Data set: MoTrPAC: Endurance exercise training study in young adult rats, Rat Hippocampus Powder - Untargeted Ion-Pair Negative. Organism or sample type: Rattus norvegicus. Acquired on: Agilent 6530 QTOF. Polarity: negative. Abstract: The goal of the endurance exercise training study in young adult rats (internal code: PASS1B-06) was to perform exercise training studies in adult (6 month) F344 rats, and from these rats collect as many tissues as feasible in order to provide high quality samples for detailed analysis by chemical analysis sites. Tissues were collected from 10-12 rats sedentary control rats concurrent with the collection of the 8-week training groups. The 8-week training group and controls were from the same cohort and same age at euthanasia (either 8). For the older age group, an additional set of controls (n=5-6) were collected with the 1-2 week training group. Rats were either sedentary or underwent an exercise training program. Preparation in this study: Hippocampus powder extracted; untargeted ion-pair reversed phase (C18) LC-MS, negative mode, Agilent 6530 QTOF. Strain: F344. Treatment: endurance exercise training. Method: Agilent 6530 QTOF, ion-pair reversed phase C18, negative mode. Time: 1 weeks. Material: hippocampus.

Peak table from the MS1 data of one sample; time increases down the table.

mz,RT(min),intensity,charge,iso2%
795.038,13.59,2.5e3,1,-
745.038,13.59,2.4e3,-,-
817.050,13.59,2.4e3,1,-
532.111,13.59,2.2e3,-,-
757.037,13.59,2.2e3,-,-
510.129,13.59,2.2e3,-,-
659.038,13.59,2.1e3,-,-
702.048,13.59,1.7e3,-,-
617.084,13.59,1.7e3,-,-
605.018,13.59,1.5e3,-,-
820.054,13.59,1.5e3,-,-
728.042,13.59,1.5e3,-,-
583.026,13.59,1.3e3,-,-
925.047,13.59,1.1e3,-,-
648.039,13.59,8.7e2,-,-
723.038,13.60,2.6e3,-,-
823.048,13.60,2.5e3,1,-
735.044,13.60,2.5e3,-,-
683.038,13.60,2.2e3,-,-
689.044,13.60,2.1e3,-,-
669.028,13.60,2.1e3,-,-
873.049,13.60,2.0e3,-,-
855.064,13.60,2.0e3,1,-
822.059,13.60,1.7e3,-,-
449.149,13.60,1.7e3,-,-
726.039,13.60,1.6e3,-,-
832.053,13.60,1.5e3,-,-
744.043,13.60,1.5e3,-,-
854.052,13.60,1.5e3,-,-
870.055,13.60,1.4e3,-,-
828.063,13.60,1.3e3,-,-
930.056,13.60,9.6e2,-,-
906.072,13.60,9.1e2,-,-
715.038,13.62,2.9e3,-,-
775.044,13.62,2.8e3,-,-
739.041,13.62,2.7e3,-,-
761.046,13.62,2.5e3,-,-
812.049,13.62,1.6e3,-,-
671.040,13.62,1.6e3,-,-
770.044,13.62,1.6e3,-,-
718.036,13.62,1.3e3,-,-
607.027,13.62,1.3e3,-,-
621.032,13.62,1.2e3,-,-
917.045,13.62,1.1e3,-,-
115.921,13.62,1.1e3,-,-
741.046,13.64,2.6e3,-,-
785.050,13.64,2.5e3,-,-
691.032,13.64,2.5e3,-,-
445.199,13.64,2.2e3,-,-
469.028,13.64,1.6e3,-,-
750.050,13.64,1.5e3,-,-
806.050,13.64,1.5e3,-,-
864.052,13.64,1.3e3,-,-
698.048,13.64,1.3e3,-,-
635.021,13.64,1.2e3,-,-
979.052,13.64,1.2e3,-,-
565.008,13.64,1.1e3,-,-
682.026,13.64,1.0e3,-,-
656.029,13.64,1.0e3,-,-
747.037,13.65,2.8e3,-,-
757.048,13.65,2.5e3,-,-
711.035,13.65,2.4e3,-,-
807.047,13.65,2.4e3,-,-
875.068,13.65,1.9e3,-,-
925.065,13.65,1.2e3,-,-
599.011,13.65,1.1e3,-,-
680.041,13.65,1.1e3,-,-
611.020,13.65,1.1e3,-,-
632.023,13.65,9.2e2,-,-
733.041,13.67,2.7e3,1,-
793.047,13.67,2.6e3,-,-
771.050,13.67,2.2e3,-,-
663.023,13.67,1.7e3,-,-
854.066,13.67,1.5e3,-,-
866.067,13.67,1.4e3,-,-
593.020,13.67,1.4e3,-,-
720.030,13.67,1.3e3,-,-
897.065,13.67,1.2e3,-,-
888.058,13.67,1.1e3,-,-
672.039,13.67,1.0e3,-,-
910.065,13.67,9.4e2,-,-
579.021,13.67,8.8e2,-,-
277.181,13.68,2.8e3,-,-
1166.696,13.68,2.7e3,-,-
751.040,13.68,2.7e3,-,-
681.026,13.68,2.3e3,-,-
763.039,13.68,2.2e3,-,-
837.061,13.68,2.1e3,1,-
717.040,13.68,2.0e3,-,-
873.060,13.68,1.7e3,1,87
730.046,13.68,1.6e3,-,-
840.058,13.68,1.6e3,-,-
647.025,13.68,1.5e3,1,-
716.050,13.68,1.4e3,-,-
860.052,13.68,1.4e3,-,-
848.068,13.68,1.4e3,-,-
852.061,13.68,1.4e3,-,-
858.070,13.68,1.2e3,-,-
718.052,13.68,1.1e3,-,-
678.033,13.68,1.1e3,-,-
674.046,13.68,1.1e3,-,-
617.019,13.68,1.1e3,-,-
603.011,13.68,1.0e3,-,-
900.055,13.68,9.4e2,-,-
765.042,13.70,2.8e3,-,-
791.046,13.70,2.5e3,-,-
695.034,13.70,2.4e3,-,-
761.039,13.70,2.4e3,-,-
359.184,13.70,2.2e3,-,-
821.056,13.70,2.0e3,-,-
697.028,13.70,2.0e3,-,-
834.059,13.70,1.8e3,-,-
830.056,13.70,1.7e3,-,-
703.027,13.70,1.7e3,-,-
774.052,13.70,1.7e3,-,-
706.039,13.70,1.6e3,-,-
826.048,13.70,1.5e3,-,-
816.046,13.70,1.5e3,-,-
850.055,13.70,1.3e3,-,-
911.049,13.70,1.3e3,-,-
891.070,13.70,1.3e3,-,-
912.074,13.70,1.1e3,-,-
954.053,13.70,1.0e3,1,-
886.073,13.70,1.0e3,-,-
868.060,13.72,2.6e3,-,-
663.031,13.72,1.9e3,-,-
788.053,13.72,1.8e3,-,-
643.028,13.72,1.6e3,-,-
708.045,13.72,1.3e3,-,-
884.057,13.72,1.1e3,-,-
644.039,13.72,1.1e3,-,-
701.025,13.73,2.3e3,-,-
745.035,13.73,2.2e3,-,-
883.069,13.73,1.8e3,-,-
699.027,13.73,1.7e3,-,-
754.063,13.73,1.7e3,-,-
828.049,13.73,1.7e3,-,-
795.043,13.73,1.7e3,-,-
810.047,13.73,1.5e3,-,-
619.024,13.73,1.4e3,-,-
864.074,13.73,1.4e3,-,-
876.065,13.73,1.3e3,-,-
878.072,13.73,1.2e3,-,-
662.036,13.73,1.0e3,-,-
928.060,13.73,1.0e3,-,-
940.021,13.73,9.2e2,-,-
757.524,13.75,2.8e3,1,-
783.041,13.75,2.8e3,-,-
687.029,13.75,2.0e3,1,-
657.026,13.75,1.7e3,-,-
826.059,13.75,1.7e3,-,-
804.056,13.75,1.7e3,-,-
782.054,13.75,1.6e3,-,-
818.059,13.75,1.6e3,-,-
895.066,13.75,1.6e3,-,-
722.044,13.75,1.6e3,-,-
848.051,13.75,1.5e3,-,-
724.044,13.75,1.4e3,-,-
776.041,13.75,1.3e3,-,-
676.037,13.75,1.3e3,-,-
645.023,13.75,1.3e3,-,-
965.032,13.75,1.0e3,-,-
908.049,13.75,9.1e2,-,-
401.898,13.77,2.9e3,-,-
571.853,13.77,2.7e3,-,-
784.059,13.77,2.5e3,-,-
779.044,13.77,1.9e3,-,-
786.051,13.77,1.8e3,-,-
740.043,13.77,1.7e3,-,-
782.479,13.77,1.5e3,-,-
623.018,13.77,1.2e3,-,-
605.009,13.77,1.0e3,-,-
548.391,13.77,1.0e3,-,-
525.343,13.78,3.3e3,1,-
995.658,13.78,2.1e3,1,-
727.028,13.78,2.0e3,-,-
835.569,13.78,1.9e3,-,-
736.050,13.78,1.7e3,-,-
679.027,13.78,1.6e3,-,-
805.041,13.78,1.5e3,-,-
925.647,13.78,1.5e3,-,-
802.059,13.78,1.4e3,-,-
716.032,13.78,1.4e3,-,-
830.065,13.78,1.4e3,-,-
838.045,13.78,1.3e3,-,-
894.068,13.78,1.3e3,-,-
832.593,13.78,1.3e3,-,-
862.059,13.78,1.2e3,-,-
595.014,13.78,1.1e3,-,-
926.073,13.78,9.8e2,-,-
868.070,13.80,2.3e3,-,-
804.525,13.80,1.9e3,-,-
796.495,13.80,1.8e3,-,-
808.051,13.80,1.6e3,-,-
765.054,13.80,1.6e3,-,-
746.034,13.80,1.6e3,-,-
855.051,13.80,1.5e3,-,-
567.389,13.80,1.4e3,-,-
643.019,13.80,1.3e3,-,-
684.028,13.80,1.2e3,-,-
963.057,13.80,9.9e2,-,-
656.831,13.82,2.9e3,-,-
819.063,13.82,1.6e3,-,-
790.047,13.82,1.5e3,-,-
649.017,13.82,1.5e3,-,-
778.047,13.82,1.5e3,-,-
595.998,13.82,1.3e3,-,-
878.063,13.82,1.2e3,-,-
316.920,13.83,2.7e3,-,-
760.042,13.83,2.0e3,-,-
783.047,13.83,1.8e3,-,-
850.063,13.83,1.6e3,-,-
812.056,13.83,1.6e3,-,-
665.035,13.83,1.6e3,-,-
1039.030,13.83,1.4e3,-,-
780.059,13.83,1.4e3,-,-
858.052,13.83,1.3e3,-,-
663.021,13.83,1.3e3,-,-
792.042,13.83,1.3e3,-,-
732.050,13.83,1.3e3,-,-
712.046,13.83,1.2e3,-,-
863.053,13.83,1.2e3,-,-
927.057,13.83,1.1e3,-,-
930.066,13.83,1.0e3,-,-
642.034,13.83,9.1e2,-,-
902.065,13.83,9.0e2,-,-
741.036,13.85,2.0e3,-,-
770.055,13.85,1.6e3,-,-
800.050,13.85,1.6e3,-,-
880.060,13.85,1.6e3,-,-
685.020,13.85,1.4e3,-,-
714.033,13.85,1.2e3,-,-
496.307,13.87,2.0e3,-,-
287.121,13.87,1.8e3,-,-
830.051,13.87,1.6e3,-,-
854.052,13.87,1.6e3,-,-
813.038,13.87,1.4e3,-,-
767.033,13.87,1.4e3,-,-
882.070,13.87,1.4e3,-,-
675.022,13.87,1.4e3,1,106
514.359,13.87,1.4e3,-,-
689.028,13.87,1.3e3,-,-
844.063,13.87,1.3e3,-,-
728.032,13.87,1.2e3,-,-
551.325,13.87,1.2e3,-,-
822.047,13.87,1.2e3,-,-
939.040,13.87,9.7e2,-,-
890.070,13.87,9.3e2,-,-
996.738,13.88,3.8e3,-,-
486.876,13.88,2.3e3,-,-
834.047,13.88,1.6e3,-,-
687.015,13.88,1.6e3,-,-
756.051,13.88,1.4e3,-,-
730.031,13.88,1.4e3,-,-
828.076,13.88,1.2e3,-,-
894.060,13.88,1.1e3,-,-
892.063,13.88,1.1e3,-,-
720.026,13.88,1.0e3,-,-
919.041,13.88,1.0e3,-,-
1145.042,13.88,9.5e2,-,-
669.020,13.90,1.6e3,-,-
758.049,13.90,1.5e3,-,-
918.073,13.90,1.2e3,-,-
859.036,13.90,9.9e2,-,-
887.047,13.90,9.5e2,-,-
494.299,13.90,9.3e2,-,-
367.211,13.92,3.8e3,1,-
836.067,13.92,1.7e3,-,-
754.052,13.92,1.5e3,-,-
985.000,13.92,1.2e3,-,-
842.055,13.92,1.2e3,-,-
982.076,13.92,1.0e3,-,-
1143.068,13.92,9.5e2,-,-
1129.062,13.92,9.3e2,-,-
967.048,13.92,9.2e2,-,-
327.196,13.93,2.0e3,-,-
1123.005,13.93,1.9e3,-,-
812.034,13.93,1.4e3,-,-
683.016,13.93,1.4e3,-,-
860.061,13.93,1.3e3,-,-
636.007,13.93,1.3e3,-,-
637.008,13.93,1.1e3,-,-
876.053,13.93,1.1e3,-,-
921.037,13.93,1.0e3,-,-
830.144,13.95,1.2e3,-,-
1091.059,13.95,1.1e3,1,-
872.052,13.95,1.1e3,-,-
407.264,13.95,1.0e3,-,-
1067.042,13.95,1.0e3,-,-
872.110,13.95,9.5e2,-,-
742.034,13.97,1.7e3,-,-
739.043,13.97,1.4e3,-,-
864.060,13.97,1.1e3,-,-
542.321,13.97,1.1e3,-,-
915.112,13.97,1.0e3,-,-
828.054,13.97,9.5e2,-,-
411.250,13.98,3.5e3,-,-
1167.059,13.98,1.3e3,-,-
768.061,13.98,1.1e3,-,-
754.062,13.98,1.1e3,-,-
473.220,14.00,2.3e3,-,-
1129.051,14.00,1.1e3,-,-
835.035,14.00,8.9e2,-,-
1163.057,14.02,1.3e3,-,-
1194.065,14.02,1.3e3,-,-
691.027,14.02,1.2e3,-,-
1115.056,14.02,1.2e3,-,-
401.336,14.02,1.2e3,-,-
790.039,14.02,1.1e3,-,-
1071.054,14.02,1.0e3,-,-
907.044,14.02,9.3e2,-,-
112.986,14.03,1.8e3,-,-
1181.058,14.03,1.7e3,-,-
1185.046,14.03,1.7e3,-,-
1157.054,14.03,1.4e3,-,-
1117.038,14.03,1.3e3,-,-
554.007,14.03,1.2e3,-,-
1057.034,14.03,1.1e3,-,-
824.048,14.03,1.1e3,-,-
1083.055,14.03,1.1e3,-,-
1026.058,14.03,9.5e2,-,-
474.978,14.03,9.3e2,-,-
913.037,14.03,9.1e2,-,-
402.296,14.03,8.7e2,-,-
1173.054,14.05,1.6e3,-,-
1075.039,14.05,1.5e3,-,-
1169.062,14.05,1.5e3,-,-
1159.053,14.05,1.5e3,-,-
1187.058,14.05,1.4e3,-,-
1051.054,14.05,1.4e3,-,-
1085.056,14.05,1.3e3,-,-
1003.043,14.05,1.3e3,-,-
513.988,14.05,1.1e3,-,-
826.027,14.05,1.0e3,-,-
1081.716,14.07,3.9e3,-,-
471.263,14.07,3.4e3,-,-
1053.047,14.07,1.5e3,-,-
1048.047,14.07,1.5e3,-,-
1093.047,14.07,1.4e3,-,-
1079.033,14.07,1.4e3,-,-
665.018,14.07,1.2e3,-,-
1037.027,14.07,1.1e3,-,-
987.037,14.07,1.1e3,-,-
1142.069,14.07,9.3e2,-,-
1146.068,14.07,9.3e2,-,-
1039.045,14.08,1.5e3,-,-
1117.060,14.08,1.5e3,-,-
1061.049,14.08,1.4e3,-,-
1071.034,14.08,1.3e3,-,-
1128.061,14.08,1.3e3,-,-
977.041,14.08,1.3e3,-,-
1184.073,14.08,1.2e3,-,-
1072.051,14.08,1.1e3,-,-
928.060,14.08,1.1e3,-,-
959.037,14.08,1.1e3,-,-
1068.050,14.08,1.1e3,-,-
1060.054,14.08,9.3e2,-,-
944.056,14.08,9.1e2,-,-
1123.029,14.10,1.9e3,-,-
1191.065,14.10,1.9e3,1,-
1179.052,14.10,1.8e3,-,-
1115.033,14.10,1.8e3,-,-
1135.048,14.10,1.6e3,-,-
1197.046,14.10,1.6e3,-,-
1097.046,14.10,1.5e3,1,-
1101.057,14.10,1.4e3,-,-
1122.067,14.10,1.4e3,-,-
1113.053,14.10,1.2e3,-,-
544.279,14.10,1.2e3,-,-
919.029,14.10,1.2e3,-,-
972.053,14.10,9.9e2,-,-
974.050,14.10,9.2e2,-,-
741.807,14.12,3.8e3,-,-
1045.049,14.12,1.6e3,-,-
391.289,14.12,1.6e3,-,-
1069.040,14.12,1.5e3,-,-
1052.051,14.12,1.4e3,-,-
1031.033,14.12,1.3e3,-,-
1168.055,14.12,1.2e3,-,-
964.066,14.12,1.1e3,-,-
1006.052,14.12,1.1e3,-,-
1015.034,14.12,1.1e3,-,-
999.023,14.12,1.1e3,-,-
1005.031,14.12,9.9e2,-,-
1022.041,14.12,9.1e2,-,-
961.039,14.12,9.1e2,-,-
467.285,14.13,2.2e3,-,-
1038.023,14.13,2.0e3,1,-
1041.042,14.13,2.0e3,1,-
468.280,14.13,1.9e3,-,-
1161.035,14.13,1.9e3,-,-
1131.053,14.13,1.9e3,-,-
1121.048,14.13,1.7e3,-,-
1127.056,14.13,1.6e3,-,-
1104.060,14.13,1.3e3,-,-
1162.059,14.13,1.3e3,-,-
1134.047,14.13,1.2e3,-,-
1160.069,14.13,1.2e3,-,-
1007.037,14.13,1.2e3,-,-
1025.038,14.13,1.1e3,-,-
